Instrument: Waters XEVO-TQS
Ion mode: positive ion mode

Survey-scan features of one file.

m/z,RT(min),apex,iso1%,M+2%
104.084,0.25,9.3e6,-,-
103.892,0.25,9.1e6,-,-
103.764,0.25,7.9e6,-,-
104.148,0.25,7.8e6,-,-
104.020,0.25,6.7e6,-,-
103.572,0.25,4.9e6,-,-
103.828,0.29,8.4e6,-,-
104.276,0.29,7.7e6,-,-
104.212,0.29,7.6e6,-,-
103.636,0.29,7.2e6,-,-
103.956,0.29,6.8e6,-,-
103.700,0.29,6.8e6,-,-
177.242,0.29,4.4e6,-,-
217.117,0.29,4.4e6,-,-
293.219,0.32,4.9e6,-,-
283.299,0.32,4.4e6,-,-
100.116,0.32,3.9e6,-,-
352.680,0.32,3.5e6,-,-
98.900,0.36,4.4e6,-,-
157.721,0.36,3.9e6,-,-
116.629,0.39,4.8e6,-,-
198.236,0.39,3.5e6,-,-
292.643,0.46,4.5e6,-,-
202.588,0.46,4.2e6,-,-
193.628,0.46,4.0e6,-,-
219.358,0.46,3.9e6,-,-
264.865,0.49,3.7e6,-,-
158.041,0.53,3.1e6,-,-
99.092,0.56,3.6e6,-,-
265.057,0.56,3.4e6,-,-
149.912,0.59,4.4e6,-,-
133.847,0.59,3.8e6,-,-
131.094,0.59,3.6e6,-,-
133.591,0.59,3.5e6,-,-
99.156,0.59,3.2e6,-,-
150.232,0.63,4.9e6,-,-
216.349,0.63,4.6e6,-,-
157.977,0.63,4.5e6,-,-
293.091,0.63,3.8e6,-,-
130.582,0.63,3.6e6,-,-
203.036,0.66,4.2e6,-,-
99.988,0.66,4.0e6,-,-
322.470,0.66,4.0e6,-,-
322.534,0.66,3.9e6,-,-
134.167,0.66,3.5e6,-,-
323.046,0.70,5.1e6,-,-
130.966,0.70,3.4e6,-,-
98.772,0.73,4.1e6,-,-
292.579,0.73,4.0e6,-,-
292.515,0.73,3.1e6,-,-
282.467,0.76,5.3e6,-,-
111.765,0.76,3.5e6,-,-
111.637,0.76,3.4e6,-,-
193.435,0.80,3.9e6,-,-
150.040,0.80,3.9e6,-,-
198.236,0.80,3.5e6,-,-
199.068,0.80,3.3e6,-,-
98.708,0.80,3.2e6,-,-
131.030,0.83,4.3e6,-,-
159.193,0.83,4.2e6,-,-
157.721,0.83,3.9e6,-,-
217.053,0.83,3.8e6,-,-
150.104,0.83,3.5e6,-,-
196.252,0.83,3.5e6,-,-
124.374,0.87,6.9e6,-,-
130.838,0.87,3.9e6,-,-
216.861,0.87,3.9e6,-,-
111.573,0.87,3.7e6,-,-
130.710,0.90,3.7e6,-,-
194.972,0.90,3.3e6,-,-
149.848,0.90,2.8e6,-,-
310.629,0.93,4.4e6,-,-
130.774,0.93,3.8e6,-,-
131.159,0.93,3.4e6,-,-
98.900,0.93,3.2e6,-,-
99.924,0.97,3.8e6,-,-
112.725,0.97,3.8e6,-,-
190.491,1.00,5.6e6,-,-
130.518,1.00,3.7e6,-,-
176.474,1.00,3.5e6,-,-
98.836,1.00,3.3e6,-,-
198.940,1.04,4.6e6,-,-
158.105,1.04,3.6e6,-,-
194.908,1.04,3.5e6,-,-
292.643,1.04,3.2e6,-,-
158.041,1.07,4.2e6,-,-
130.902,1.07,3.8e6,-,-
202.844,1.07,3.7e6,-,-
58.449,1.07,3.6e6,-,-
133.591,1.07,2.8e6,-,-
133.783,1.10,3.8e6,-,-
216.733,1.10,3.3e6,-,-
133.975,1.14,5.2e6,-,-
198.172,1.14,3.6e6,-,-
194.844,1.14,3.2e6,-,-
310.949,1.17,4.7e6,-,-
311.013,1.17,3.6e6,-,-
293.219,1.17,3.4e6,-,-
226.974,1.17,3.3e6,-,-
216.797,1.17,3.3e6,-,-
195.036,1.21,5.3e6,-,-
300.388,1.21,4.4e6,-,-
87.955,1.21,3.7e6,-,-
99.028,1.21,3.2e6,-,-
112.021,1.24,4.6e6,-,-
133.719,1.24,3.5e6,-,-
157.593,1.24,3.1e6,-,-
133.911,1.24,3.1e6,-,-
263.521,1.27,4.7e6,-,-
263.649,1.27,4.7e6,-,-
193.691,1.27,4.5e6,-,-
162.265,1.27,4.2e6,-,-
134.039,1.27,3.9e6,-,-
173.914,1.27,3.5e6,-,-
125.334,1.31,4.5e6,-,-
102.292,1.31,3.4e6,-,-
112.149,1.31,3.3e6,-,-
193.499,1.31,3.0e6,-,-
197.532,1.34,4.0e6,-,-
293.091,1.34,3.5e6,-,-
133.655,1.34,3.3e6,-,-
99.924,1.38,3.0e6,-,-
198.876,1.41,4.3e6,-,-
111.957,1.41,4.3e6,-,-
87.827,1.41,3.5e6,-,-
117.141,1.41,3.5e6,-,-
98.708,1.41,3.3e6,-,-
198.172,1.44,4.4e6,-,-
116.501,1.44,3.7e6,-,-
197.340,1.44,3.1e6,-,-
197.468,1.48,4.0e6,-,-
97.300,1.48,3.9e6,-,-
219.358,1.48,3.0e6,-,-
98.900,1.48,2.8e6,-,-
99.988,1.48,2.8e6,-,-
164.057,1.51,1.6e7,-,-
163.545,1.51,1.3e7,-,-
164.185,1.51,1.3e7,-,-
164.249,1.51,9.8e6,-,-
164.313,1.51,5.6e6,-,-
347.688,1.51,4.4e6,-,-
313.701,1.51,4.3e6,-,-
314.085,1.51,4.3e6,-,-
282.403,1.51,4.1e6,-,-
164.377,1.51,4.1e6,-,-
283.299,1.51,3.7e6,-,-
112.917,1.51,3.7e6,-,-
314.021,1.55,6.4e6,-,-
313.829,1.55,6.4e6,-,-
318.693,1.55,6.4e6,-,-
318.565,1.55,6.0e6,-,-
313.573,1.55,5.6e6,-,-
313.317,1.55,5.4e6,-,-
318.885,1.55,5.4e6,-,-
112.085,1.55,4.9e6,-,-
313.381,1.55,4.7e6,-,-
318.373,1.55,4.6e6,-,-
130.902,1.55,4.0e6,-,-
319.078,1.55,3.7e6,-,-
179.034,1.55,3.3e6,-,-
193.564,1.55,3.1e6,-,-
318.758,1.58,4.7e6,-,-
158.361,1.58,3.5e6,-,-
322.598,1.61,5.2e6,-,-
322.854,1.61,5.1e6,-,-
318.950,1.61,4.7e6,-,-
322.982,1.61,4.7e6,-,-
318.310,1.61,4.6e6,-,-
323.110,1.61,4.6e6,-,-
323.046,1.61,4.4e6,-,-
318.438,1.61,4.3e6,-,-
322.918,1.61,4.3e6,-,-
203.100,1.61,4.0e6,-,-
322.726,1.61,3.4e6,-,-
216.285,1.61,3.4e6,-,-
232.415,1.65,5.8e6,-,-
318.822,1.65,5.4e6,-,-
322.662,1.65,4.5e6,-,-
101.524,1.65,3.5e6,-,-
149.976,1.68,3.3e6,-,-
131.094,1.68,3.2e6,-,-
323.174,1.68,3.1e6,-,-
158.425,1.72,4.3e6,-,-
173.914,1.72,3.3e6,-,-
133.655,1.75,3.2e6,-,-
198.108,1.78,3.8e6,-,-
202.908,1.78,3.3e6,-,-
264.929,1.78,3.2e6,-,-
160.409,1.82,3.4e6,-,-
133.911,1.82,3.3e6,-,-
130.710,1.82,3.3e6,-,-
99.732,1.82,2.8e6,-,-
193.371,1.85,2.8e6,-,-
134.039,1.89,3.7e6,-,-
283.299,1.89,3.5e6,-,-
263.649,1.92,3.6e6,-,-
158.361,1.92,3.4e6,-,-
130.774,1.92,3.3e6,-,-
310.949,1.92,3.1e6,-,-
149.912,1.95,3.5e6,-,-
158.105,1.99,4.2e6,-,-
198.172,2.02,3.4e6,-,-
264.993,2.09,4.1e6,-,-
301.412,2.09,3.0e6,-,-
202.780,2.09,3.0e6,-,-
282.403,2.12,3.3e6,-,-
101.460,2.12,2.9e6,-,-
323.046,2.16,3.9e6,-,-
157.529,2.16,3.7e6,-,-
88.019,2.16,3.1e6,-,-
263.585,2.16,3.0e6,-,-
98.964,2.19,3.8e6,-,-
202.908,2.19,3.5e6,-,-
173.850,2.19,2.8e6,-,-
219.358,2.23,4.7e6,-,-
275.106,2.23,4.1e6,-,-
193.755,2.26,4.1e6,-,-
60.433,2.26,3.2e6,-,-
97.300,2.29,4.3e6,-,-
111.765,2.29,3.7e6,-,-
193.691,2.29,3.2e6,-,-
218.461,2.29,3.2e6,-,-
112.085,2.29,3.2e6,-,-
116.437,2.29,3.0e6,-,-
111.829,2.33,3.5e6,-,-
157.593,2.36,4.3e6,-,-
98.708,2.36,4.1e6,-,-
102.228,2.36,3.9e6,-,-
274.274,2.36,3.5e6,-,-
216.285,2.36,3.2e6,-,-
322.534,2.36,3.0e6,-,-
122.326,2.43,4.5e6,-,-
282.403,2.43,4.3e6,-,-
99.988,2.43,3.1e6,-,-
98.772,2.46,4.2e6,-,-
198.620,2.46,3.1e6,-,-
99.092,2.50,3.7e6,-,-
322.662,2.50,3.3e6,-,-
173.914,2.50,2.8e6,-,-
149.720,2.53,3.7e6,-,-
177.306,2.53,3.7e6,-,-
159.193,2.53,3.6e6,-,-
133.975,2.53,3.3e6,-,-
111.701,2.53,3.3e6,-,-
174.106,2.53,3.2e6,-,-
197.340,2.57,4.9e6,-,-
130.902,2.57,3.6e6,-,-
190.427,2.60,4.4e6,-,-
194.716,2.60,4.2e6,-,-
216.989,2.60,3.3e6,-,-
195.100,2.60,2.9e6,-,-
323.110,2.63,3.4e6,-,-
202.972,2.63,3.2e6,-,-
140.311,2.63,3.0e6,-,-
202.716,2.63,2.8e6,-,-
196.252,2.67,4.7e6,-,-
101.524,2.67,3.8e6,-,-
275.106,2.70,6.5e6,-,-
197.532,2.70,4.1e6,-,-
216.733,2.70,4.1e6,-,-
263.841,2.70,4.0e6,-,-
94.484,2.70,3.8e6,-,-
264.033,2.70,3.7e6,-,-
263.457,2.70,3.5e6,-,-
198.940,2.70,3.3e6,-,-
60.433,2.74,3.8e6,-,-
193.820,2.74,3.5e6,-,-
226.718,2.74,3.0e6,-,-
194.908,2.77,3.5e6,-,-
194.780,2.77,3.4e6,-,-
195.036,2.77,3.2e6,-,-
130.710,2.77,3.1e6,-,-
173.978,2.80,3.6e6,-,-
112.149,2.80,3.2e6,-,-
274.274,2.84,4.7e6,-,-
157.593,2.84,4.2e6,-,-
322.790,2.84,3.6e6,-,-
133.719,2.84,3.0e6,-,-
95.252,2.84,2.9e6,-,-
87.891,2.84,2.8e6,-,-
202.972,2.87,4.0e6,-,-
149.848,2.87,3.6e6,-,-
133.655,2.87,3.5e6,-,-
198.876,2.87,3.4e6,-,-
162.265,2.87,3.3e6,-,-
197.276,2.91,4.7e6,-,-
197.468,2.91,3.9e6,-,-
112.021,2.91,3.1e6,-,-
302.052,2.94,5.1e6,-,-
302.116,2.94,4.6e6,-,-
301.988,2.94,4.5e6,-,-
301.732,2.94,4.5e6,-,-
301.668,2.94,3.7e6,-,-
302.244,2.94,3.4e6,-,-
301.860,2.97,6.0e6,-,-
301.924,2.97,4.2e6,-,-
302.180,2.97,4.0e6,-,-
301.796,2.97,3.9e6,-,-
130.966,2.97,3.5e6,-,-
137.303,2.97,3.5e6,-,-
301.604,2.97,3.1e6,-,-
193.755,3.01,4.0e6,-,-
164.313,3.01,3.0e6,-,-
157.657,3.04,4.8e6,-,-
322.982,3.04,4.2e6,-,-
199.004,3.04,4.0e6,-,-
193.628,3.04,3.6e6,-,-
157.849,3.08,4.9e6,-,-
111.637,3.08,3.5e6,-,-
190.427,3.08,3.4e6,-,-
162.329,3.08,2.9e6,-,-
232.351,3.11,3.8e6,-,-
158.361,3.11,3.8e6,-,-
263.713,3.11,3.6e6,-,-
219.358,3.11,3.2e6,-,-
283.299,3.11,3.1e6,-,-
158.233,3.11,2.8e6,-,-
116.501,3.14,3.9e6,-,-
99.028,3.14,3.8e6,-,-
157.593,3.14,3.7e6,-,-
130.518,3.14,3.2e6,-,-
178.842,3.14,3.2e6,-,-
232.415,3.14,3.1e6,-,-
263.521,3.18,4.1e6,-,-
158.169,3.18,3.6e6,-,-
100.052,3.18,2.8e6,-,-
194.012,3.21,3.4e6,-,-
263.649,3.25,4.3e6,-,-
263.905,3.25,4.2e6,-,-
157.529,3.25,4.1e6,-,-
111.765,3.28,3.5e6,-,-
159.129,3.31,6.0e6,-,-
322.918,3.31,5.2e6,-,-
98.580,3.31,4.1e6,-,-
95.316,3.31,3.9e6,-,-
194.204,3.31,3.1e6,-,-
98.516,3.31,2.9e6,-,-
102.292,3.31,2.8e6,-,-
194.076,3.35,4.3e6,-,-
158.105,3.35,4.1e6,-,-
130.838,3.35,4.0e6,-,-
98.644,3.35,3.6e6,-,-
97.300,3.35,3.4e6,-,-
197.532,3.35,2.9e6,-,-
193.691,3.38,3.6e6,-,-
117.205,3.38,3.6e6,-,-
322.406,3.38,2.9e6,-,-
140.311,3.42,3.2e6,-,-
193.564,3.42,3.1e6,-,-
263.521,3.45,3.8e6,-,-
112.853,3.45,3.3e6,-,-
130.710,3.45,3.0e6,-,-
112.149,3.45,3.0e6,-,-
217.117,3.45,3.0e6,-,-
140.375,3.45,2.9e6,-,-
98.900,3.52,4.6e6,-,-
197.660,3.52,3.8e6,-,-
133.847,3.52,3.2e6,-,-
216.989,3.52,3.2e6,-,-
218.525,3.55,5.3e6,-,-
98.964,3.55,3.7e6,-,-
197.468,3.55,3.5e6,-,-
197.340,3.55,3.0e6,-,-
173.850,3.55,3.0e6,-,-
176.410,3.59,3.6e6,-,-
173.722,3.59,3.4e6,-,-
195.100,3.59,2.8e6,-,-
88.019,3.62,3.3e6,-,-
157.465,3.65,3.5e6,-,-
301.348,3.65,3.5e6,-,-
101.524,3.65,3.5e6,-,-
157.401,3.65,3.2e6,-,-
133.911,3.69,3.2e6,-,-
130.774,3.69,3.0e6,-,-
190.491,3.69,3.0e6,-,-
218.461,3.72,4.1e6,-,-
219.358,3.72,4.0e6,-,-
125.334,3.72,3.0e6,-,-
323.174,3.72,2.8e6,-,-
202.140,3.76,5.2e6,-,-
202.076,3.76,4.6e6,-,-
194.012,3.76,4.1e6,-,-
202.396,3.76,4.1e6,-,-
158.425,3.76,3.9e6,-,-
202.332,3.76,3.5e6,-,-
202.012,3.79,5.0e6,-,-
216.861,3.79,3.3e6,-,-
111.829,3.79,3.2e6,-,-
161.625,3.82,4.1e6,-,-
111.893,3.82,4.1e6,-,-
122.326,3.82,3.6e6,-,-
322.534,3.82,3.6e6,-,-
160.409,3.82,3.5e6,-,-
201.948,3.82,3.3e6,-,-
99.092,3.82,3.0e6,-,-
173.786,3.82,2.9e6,-,-
323.046,3.86,4.3e6,-,-
130.902,3.86,4.1e6,-,-
201.756,3.86,4.1e6,-,-
58.449,3.86,3.8e6,-,-
